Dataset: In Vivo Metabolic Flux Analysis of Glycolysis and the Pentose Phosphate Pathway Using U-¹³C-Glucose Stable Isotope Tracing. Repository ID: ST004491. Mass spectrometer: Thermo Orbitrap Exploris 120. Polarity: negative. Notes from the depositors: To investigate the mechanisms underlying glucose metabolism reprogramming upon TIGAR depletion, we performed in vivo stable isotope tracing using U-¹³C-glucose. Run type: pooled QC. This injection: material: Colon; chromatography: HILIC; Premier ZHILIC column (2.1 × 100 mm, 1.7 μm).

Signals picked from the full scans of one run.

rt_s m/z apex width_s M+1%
529 290.8945 1.9e5 108 -
530 98.9490 4.2e5 16 -
533 89.0244 3.0e5 22 -
535 120.0315 4.0e5 13 -
537 112.0520 4.2e5 4 -
539 288.8987 3.9e5 118 -
539 82.9541 2.4e5 3 -
540 218.8522 1.7e5 121 -
542 120.0316 4.1e5 8 -
542 118.9269 3.0e5 10 -
542 112.0519 4.2e5 3 -
543 73.0295 2.4e5 16 -
546 217.8538 6.3e5 124 -
546 293.1788 2.6e5 168 -
547 211.9193 4.9e5 125 -
548 118.9269 2.9e5 4 -
548 289.8967 2.9e5 66 -
549 337.3112 2.8e5 57 -
551 214.8593 3.1e5 119 -
551 73.0295 2.3e5 17 -
552 117.9287 1.2e6 44 -
552 114.9341 5.2e5 7 -
552 136.8917 4.5e5 65 -
552 158.9391 1.0e6 88 -
552 118.9269 2.9e5 3 -
552 99.9257 2.4e5 29 -
552 114.9493 1.8e5 68 -
552 210.9214 2.4e5 55 -
553 114.9345 3.9e5 4 -
553 120.0315 3.9e5 3 -
555 118.9269 3.0e5 5 -
555 98.9490 2.4e5 7 -
557 384.9714 8.5e5 120 -
557 154.9474 4.5e5 78 -
560 118.9269 2.9e5 2 -
560 396.2179 2.5e5 57 -
560 135.8948 1.8e5 54 -
561 159.9391 1.8e5 54 14
561 283.2642 7.5e5 116 -
561 94.9806 2.3e5 40 -
561 98.9490 2.2e5 2 -
562 114.9344 5.0e5 3 -
562 172.9579 3.1e5 75 -
562 238.8357 1.9e5 51 -
562 118.9269 3.0e5 7 -
564 134.8946 1.4e6 66 -
564 281.2486 8.2e5 64 -
564 160.9353 2.2e5 36 -
566 120.0316 4.2e5 11 -
566 441.2030 5.3e5 76 -
566 233.8672 2.6e5 69 -
567 89.0244 2.8e5 8 -
568 118.9268 3.0e5 2 -
568 112.9856 1.9e5 74 -
569 112.0516 3.9e5 2 -
569 157.1234 2.8e5 42 12
569 339.1998 2.3e5 88 -
569 73.0295 2.2e5 4 -
569 325.1843 1.8e5 91 -
569 93.0206 2.0e5 18 -
569 242.1762 2.1e5 40 -
573 93.0206 2.3e5 3 -
590 201.0710 5.9e5 3 13
590 202.0788 4.0e5 3 -
